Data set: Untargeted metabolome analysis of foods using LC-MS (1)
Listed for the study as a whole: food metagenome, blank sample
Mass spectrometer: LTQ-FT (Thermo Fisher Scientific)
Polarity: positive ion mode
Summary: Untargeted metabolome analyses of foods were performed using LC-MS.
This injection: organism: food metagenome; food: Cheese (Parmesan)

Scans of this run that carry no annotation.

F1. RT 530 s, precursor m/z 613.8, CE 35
#mz;I
424.6;31
590.0;14
596.2;35
597.5;100

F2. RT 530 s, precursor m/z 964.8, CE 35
#mz;I
866.6;100
870.8;30

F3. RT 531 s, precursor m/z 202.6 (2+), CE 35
#mz;I
147.0;1
194.1;100
196.6;2
258.1;1
259.1;1
276.3;2

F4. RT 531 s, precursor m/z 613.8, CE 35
#mz;I
455.5;100
485.2;35
534.1;71
548.2;31
586.8;24
595.4;81

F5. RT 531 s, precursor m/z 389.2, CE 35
#mz;I
129.0;8
147.0;3
198.1;4
209.0;20
213.4;3
225.1;17
226.1;55
243.2;61
257.2;3
260.2;3
261.3;11
337.4;9
353.3;7
354.3;18
355.3;3
371.2;22
372.4;100
379.7;3

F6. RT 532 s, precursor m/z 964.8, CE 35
#mz;I
497.9;33
803.5;100

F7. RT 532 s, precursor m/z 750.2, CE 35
#mz;I
197.3;100
427.4;24
637.8;27

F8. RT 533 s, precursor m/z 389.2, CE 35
#mz;I
129.1;5
195.7;4
198.2;2
208.1;2
209.1;11
225.3;25
226.2;42
243.2;69
255.1;2
261.2;11
275.2;3
343.7;6
353.2;3
354.3;17
355.4;3
371.3;32
372.4;100
374.0;4

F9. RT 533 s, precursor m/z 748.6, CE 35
#mz;I
515.2;44
544.5;100
702.2;20

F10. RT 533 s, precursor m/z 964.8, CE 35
#mz;I
520.6;100

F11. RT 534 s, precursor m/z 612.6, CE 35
#mz;I
283.3;49
357.2;48
476.3;48
594.1;41
602.2;100

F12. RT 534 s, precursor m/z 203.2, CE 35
#mz;I
129.0;10
194.1;100
195.2;2

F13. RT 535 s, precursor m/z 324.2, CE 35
#mz;I
212.2;4
268.2;100
315.6;1

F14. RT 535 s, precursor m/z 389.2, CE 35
#mz;I
129.0;5
184.2;2
198.2;6
208.1;3
209.1;10
225.3;20
226.1;48
243.2;75
244.0;2
257.3;2
261.3;5
275.4;5
309.2;2
337.3;3
353.7;5
354.4;17
371.2;25
372.4;100

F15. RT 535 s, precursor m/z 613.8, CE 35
#mz;I
209.0;10
446.4;52
483.3;25
533.1;100
597.2;16

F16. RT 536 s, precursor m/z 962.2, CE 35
#mz;I
804.6;100

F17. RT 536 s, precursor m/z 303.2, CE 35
#mz;I
157.1;11
158.0;7
175.0;100
201.1;2
221.6;3
226.0;3
248.8;4
250.3;8
252.3;2
257.2;7
261.8;6
262.7;6
268.3;4
282.3;4
285.3;32
286.3;22
294.3;10
295.1;9

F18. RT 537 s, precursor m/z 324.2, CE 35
#mz;I
212.1;3
268.2;100
315.3;2

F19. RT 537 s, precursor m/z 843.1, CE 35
#mz;I
744.4;98
754.3;67
794.9;100

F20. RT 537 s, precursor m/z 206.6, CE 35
#mz;I
147.1;5
189.3;8
198.1;100
198.7;3
200.5;1

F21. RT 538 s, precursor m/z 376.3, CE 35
#mz;I
129.1;9
212.1;7
213.2;1
230.2;28
240.2;1
248.1;24
257.2;4
296.2;2
340.3;7
358.3;100
359.4;2
363.9;1
369.8;2

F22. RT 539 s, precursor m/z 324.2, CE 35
#mz;I
212.1;4
268.2;100
315.3;1

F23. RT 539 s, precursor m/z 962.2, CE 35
#mz;I
669.5;100
712.3;74

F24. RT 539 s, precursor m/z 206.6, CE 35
#mz;I
84.0;1
101.0;1
147.1;5
189.4;8
198.1;100
200.6;1

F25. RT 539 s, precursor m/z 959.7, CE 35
#mz;I
877.0;10
896.1;45
942.4;100

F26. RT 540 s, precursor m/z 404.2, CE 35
#mz;I
128.9;7
222.3;5
240.1;26
241.2;4
258.2;21
259.3;2
276.2;21
311.0;1
326.4;1
330.2;3
341.4;2
342.7;1
352.3;3
357.9;4
368.4;2
380.4;2
386.3;100
387.4;7

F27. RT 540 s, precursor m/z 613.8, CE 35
#mz;I
275.2;21
294.3;11
297.2;12
327.0;13
330.2;36
338.2;34
339.2;36
366.3;50
442.6;24
523.4;38
556.5;28
567.0;15
579.3;100
596.7;37

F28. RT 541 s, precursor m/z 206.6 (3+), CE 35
#mz;I
84.0;2
122.8;1
146.9;5
180.2;1
189.0;5
189.6;5
198.1;100
198.7;8
201.2;1
231.3;1
248.4;2
249.3;6
266.1;3
267.2;1
284.1;4

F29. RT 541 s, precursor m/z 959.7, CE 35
#mz;I
655.2;100
924.3;62

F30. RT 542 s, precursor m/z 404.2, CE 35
#mz;I
222.3;4
223.3;2
232.0;5
240.3;24
258.2;29
259.2;3
275.4;3
276.2;39
323.5;2
330.6;2
339.5;2
352.2;1
374.2;3
386.3;100
387.3;8
389.5;1
